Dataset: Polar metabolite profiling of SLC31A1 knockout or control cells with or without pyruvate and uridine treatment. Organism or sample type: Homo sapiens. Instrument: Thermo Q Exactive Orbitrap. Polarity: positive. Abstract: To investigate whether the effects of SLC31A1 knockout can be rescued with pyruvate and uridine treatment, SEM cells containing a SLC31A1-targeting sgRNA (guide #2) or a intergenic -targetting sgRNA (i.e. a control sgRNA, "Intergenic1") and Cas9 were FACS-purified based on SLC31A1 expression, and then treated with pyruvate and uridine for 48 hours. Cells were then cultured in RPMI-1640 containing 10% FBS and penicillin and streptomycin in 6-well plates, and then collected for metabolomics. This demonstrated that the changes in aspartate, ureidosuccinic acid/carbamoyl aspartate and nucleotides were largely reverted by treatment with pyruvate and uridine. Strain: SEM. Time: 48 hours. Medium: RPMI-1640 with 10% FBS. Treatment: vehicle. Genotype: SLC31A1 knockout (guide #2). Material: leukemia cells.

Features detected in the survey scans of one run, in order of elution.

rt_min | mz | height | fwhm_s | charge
1.98 | 225.148 | 7.3e4 | 13 | -
1.98 | 321.018 | 7.3e4 | 6 | -
1.98 | 171.185 | 6.6e4 | 19 | -
1.98 | 296.206 | 6.4e4 | 15 | -
1.98 | 242.175 | 6.3e4 | 40 | -
2.00 | 380.163 | 1.8e5 | 36 | -
2.00 | 285.094 | 1.2e5 | 49 | -
2.00 | 892.671 | 8.8e4 | 48 | -
2.00 | 272.222 | 8.5e4 | 36 | -
2.00 | 191.143 | 6.9e4 | 34 | -
2.00 | 294.263 | 6.7e4 | 9 | -
2.03 | 473.082 | 2.2e5 | 16 | -
2.03 | 356.013 | 2.1e5 | 21 | -
2.03 | 91.054 | 1.1e5 | 39 | -
2.03 | 114.037 | 9.9e4 | 30 | -
2.03 | 254.211 | 9.7e4 | 18 | -
2.03 | 648.625 | 9.6e4 | 46 | -
2.03 | 286.248 | 9.3e4 | 28 | -
2.03 | 258.170 | 8.3e4 | 42 | -
2.03 | 181.122 | 7.9e4 | 31 | -
2.03 | 973.730 | 6.9e4 | 10 | -
2.03 | 205.158 | 6.7e4 | 12 | -
2.05 | 250.063 | 2.4e5 | 19 | -
2.05 | 214.180 | 2.2e5 | 55 | -
2.05 | 252.060 | 9.8e4 | 15 | -
2.08 | 163.133 | 1.9e5 | 36 | -
2.08 | 240.196 | 6.5e4 | 13 | -
2.08 | 227.164 | 6.3e4 | 22 | -
2.10 | 357.087 | 2.4e5 | 40 | -
2.10 | 180.175 | 1.6e5 | 16 | -
2.10 | 193.159 | 1.6e5 | 40 | -
2.10 | 181.159 | 9.3e4 | 33 | -
2.10 | 209.092 | 9.1e4 | 13 | -
2.13 | 211.169 | 1.7e5 | 46 | -
2.13 | 380.035 | 1.5e5 | 21 | -
2.13 | 241.170 | 1.3e5 | 24 | -
2.13 | 274.274 | 1.2e5 | 52 | -
2.13 | 155.107 | 8.0e4 | 54 | -
2.13 | 225.196 | 7.3e4 | 30 | -
2.13 | 413.021 | 6.3e4 | 10 | -
2.13 | 294.115 | 6.0e4 | 22 | -
2.15 | 122.096 | 3.1e5 | 42 | -
2.15 | 432.278 | 2.6e5 | 27 | -
2.15 | 393.158 | 2.6e5 | 24 | -
2.15 | 309.126 | 2.3e5 | 22 | -
2.15 | 236.047 | 2.3e5 | 18 | -
2.15 | 343.294 | 2.0e5 | 15 | -
2.15 | 817.644 | 1.4e5 | 52 | -
2.15 | 208.169 | 1.3e5 | 24 | -
2.15 | 517.121 | 1.2e5 | 16 | -
2.15 | 163.148 | 1.2e5 | 19 | -
2.15 | 320.069 | 1.1e5 | 36 | -
2.15 | 200.164 | 1.1e5 | 48 | -
2.15 | 175.148 | 1.0e5 | 43 | -
2.15 | 270.170 | 8.9e4 | 19 | -
2.15 | 207.124 | 8.6e4 | 96 | -
2.15 | 144.138 | 8.3e4 | 81 | -
2.15 | 238.044 | 8.0e4 | 9 | -
2.15 | 153.091 | 7.0e4 | 94 | -
2.15 | 213.160 | 6.9e4 | 85 | -
2.15 | 468.973 | 6.9e4 | 9 | -
2.15 | 776.637 | 6.1e4 | 30 | -
2.15 | 841.567 | 5.9e4 | 12 | -
2.15 | 186.149 | 5.8e4 | 13 | -
2.15 | 837.537 | 5.2e4 | 7 | -
2.15 | 120.081 | 4.9e4 | 9 | -
2.18 | 193.143 | 3.7e5 | 16 | -
2.18 | 344.226 | 3.5e5 | 19 | -
2.18 | 237.169 | 3.1e5 | 27 | -
2.18 | 388.253 | 2.9e5 | 25 | -
2.18 | 814.681 | 2.8e5 | 52 | 1
2.18 | 198.185 | 2.7e5 | 28 | -
2.18 | 352.131 | 2.4e5 | 39 | -
2.18 | 302.243 | 1.5e5 | 15 | -
2.18 | 451.061 | 1.4e5 | 13 | -
2.18 | 216.196 | 1.4e5 | 21 | -
2.18 | 450.320 | 1.4e5 | 16 | -
2.18 | 432.309 | 8.6e4 | 13 | -
2.18 | 210.170 | 8.3e4 | 22 | -
2.18 | 414.299 | 6.6e4 | 10 | -
2.18 | 281.195 | 6.6e4 | 18 | -
2.18 | 243.206 | 6.6e4 | 7 | -
2.18 | 228.159 | 6.0e4 | 12 | -
2.18 | 518.005 | 6.0e4 | 9 | -
2.18 | 918.366 | 5.9e4 | 10 | -
2.18 | 158.096 | 5.9e4 | 10 | -
2.18 | 721.501 | 5.8e4 | 15 | -
2.18 | 211.096 | 5.3e4 | 15 | -
2.18 | 135.101 | 4.8e4 | 13 | -
2.20 | 230.175 | 2.9e5 | 16 | -
2.20 | 427.094 | 2.6e5 | 13 | -
2.20 | 180.102 | 2.1e5 | 21 | -
2.20 | 516.008 | 1.6e5 | 16 | -
2.20 | 223.154 | 1.1e5 | 19 | -
2.20 | 183.101 | 9.6e4 | 31 | -
2.20 | 972.726 | 8.3e4 | 42 | -
2.20 | 327.200 | 7.8e4 | 21 | -
2.20 | 247.088 | 7.3e4 | 51 | -
2.20 | 193.133 | 6.8e4 | 22 | -
2.20 | 270.103 | 6.8e4 | 46 | -
2.23 | 251.175 | 9.0e4 | 16 | -
2.23 | 164.074 | 7.7e4 | 16 | -
2.23 | 803.628 | 6.4e4 | 33 | -
2.23 | 168.138 | 5.5e4 | 18 | -
2.25 | 166.050 | 1.5e5 | 21 | -
2.25 | 400.242 | 1.1e5 | 21 | -
2.25 | 313.966 | 9.2e4 | 19 | -
2.25 | 198.112 | 7.3e4 | 60 | -
2.25 | 357.237 | 6.6e4 | 13 | -
2.25 | 310.248 | 6.5e4 | 10 | -
2.25 | 206.092 | 6.4e4 | 9 | -
2.25 | 158.117 | 6.2e4 | 87 | -
2.25 | 128.143 | 6.2e4 | 101 | -
2.28 | 300.201 | 4.2e5 | 16 | -
2.28 | 432.084 | 1.1e5 | 9 | -
2.28 | 156.081 | 1.1e5 | 21 | -
2.28 | 219.057 | 1.0e5 | 19 | -
2.28 | 484.035 | 9.8e4 | 6 | -
2.28 | 240.143 | 7.7e4 | 84 | -
2.28 | 136.076 | 7.5e4 | 41 | -
2.28 | 209.138 | 6.5e4 | 33 | -
2.28 | 165.102 | 4.7e4 | 12 | -
2.30 | 198.149 | 3.5e5 | 10 | -
2.30 | 446.991 | 3.3e5 | 10 | -
2.30 | 325.102 | 3.3e5 | 22 | -
2.30 | 283.174 | 2.7e5 | 18 | -
2.30 | 365.007 | 2.4e5 | 12 | -
2.30 | 151.086 | 2.2e5 | 36 | -
2.30 | 196.097 | 2.2e5 | 25 | -
2.30 | 174.149 | 2.1e5 | 22 | -
2.30 | 528.180 | 2.0e5 | 10 | -
2.30 | 870.988 | 1.9e5 | 7 | 1
2.30 | 87.510 | 1.8e5 | 9 | -
2.30 | 462.966 | 1.7e5 | 7 | -
2.30 | 250.118 | 1.6e5 | 45 | -
2.30 | 367.004 | 1.5e5 | 13 | -
2.30 | 177.066 | 1.4e5 | 23 | -
2.30 | 336.064 | 1.3e5 | 10 | -
2.30 | 227.102 | 1.3e5 | 44 | -
2.30 | 302.195 | 1.2e5 | 15 | -
2.30 | 349.067 | 1.1e5 | 37 | -
2.30 | 216.159 | 1.1e5 | 18 | -
2.30 | 202.086 | 9.2e4 | 19 | -
2.30 | 338.097 | 7.5e4 | 12 | -
2.30 | 220.071 | 7.0e4 | 36 | -
2.30 | 283.072 | 6.9e4 | 12 | -
2.30 | 194.085 | 6.9e4 | 82 | -
2.30 | 361.049 | 6.8e4 | 18 | -
2.30 | 161.165 | 6.7e4 | 87 | -
2.30 | 137.060 | 6.0e4 | 16 | -
2.30 | 774.533 | 5.3e4 | 12 | -
2.32 | 404.074 | 3.2e5 | 10 | -
2.32 | 133.076 | 2.0e5 | 9 | -
2.32 | 439.026 | 1.3e5 | 35 | -
2.32 | 355.171 | 1.1e5 | 24 | -
2.32 | 421.016 | 9.5e4 | 35 | -
2.32 | 870.686 | 9.2e4 | 43 | -
2.32 | 219.113 | 8.8e4 | 16 | -
2.32 | 471.067 | 6.0e4 | 10 | -
2.32 | 125.090 | 4.9e4 | 14 | -
2.35 | 461.008 | 1.1e5 | 36 | -
2.35 | 818.634 | 8.9e4 | 24 | -
2.35 | 394.068 | 7.6e4 | 17 | -
2.35 | 846.658 | 7.5e4 | 12 | -
2.37 | 398.045 | 1.5e5 | 18 | -
2.37 | 568.989 | 1.3e5 | 33 | -
2.37 | 287.232 | 6.7e4 | 21 | -
2.37 | 312.114 | 4.9e4 | 83 | -
2.40 | 167.073 | 1.3e5 | 5 | -
2.40 | 437.045 | 1.1e5 | 21 | -
2.40 | 241.082 | 1.1e5 | 17 | -
2.40 | 177.112 | 1.0e5 | 18 | -
2.40 | 133.086 | 9.6e4 | 38 | -
2.40 | 156.102 | 5.6e4 | 48 | -
2.42 | 208.016 | 2.7e5 | 15 | -
2.42 | 122.079 | 1.6e5 | 14 | -
2.42 | 156.138 | 8.3e4 | 60 | -
2.42 | 341.169 | 7.9e4 | 21 | -
2.45 | 186.112 | 7.0e4 | 33 | -
2.45 | 84.064 | 6.4e4 | 116 | -
2.45 | 222.052 | 6.1e4 | 32 | -
2.45 | 142.086 | 6.0e4 | 60 | -
2.45 | 179.081 | 5.2e4 | 20 | -
2.47 | 212.149 | 2.8e5 | 36 | -
2.47 | 294.054 | 1.6e5 | 24 | -
2.47 | 181.026 | 1.2e5 | 21 | -
2.47 | 341.140 | 1.1e5 | 12 | -
2.47 | 210.013 | 1.0e5 | 17 | -
2.47 | 355.112 | 8.2e4 | 38 | -
2.47 | 373.060 | 8.1e4 | 49 | -
2.47 | 135.055 | 7.6e4 | 36 | -
2.47 | 249.087 | 6.8e4 | 39 | -
2.47 | 274.201 | 6.3e4 | 9 | -
2.47 | 148.060 | 6.0e4 | 15 | -
2.47 | 123.040 | 5.2e4 | 67 | -
2.47 | 173.128 | 4.5e4 | 12 | -
2.50 | 214.107 | 3.3e5 | 36 | -
2.50 | 120.068 | 3.1e5 | 12 | -
2.50 | 136.063 | 2.9e5 | 12 | -
2.50 | 216.123 | 2.2e5 | 44 | -
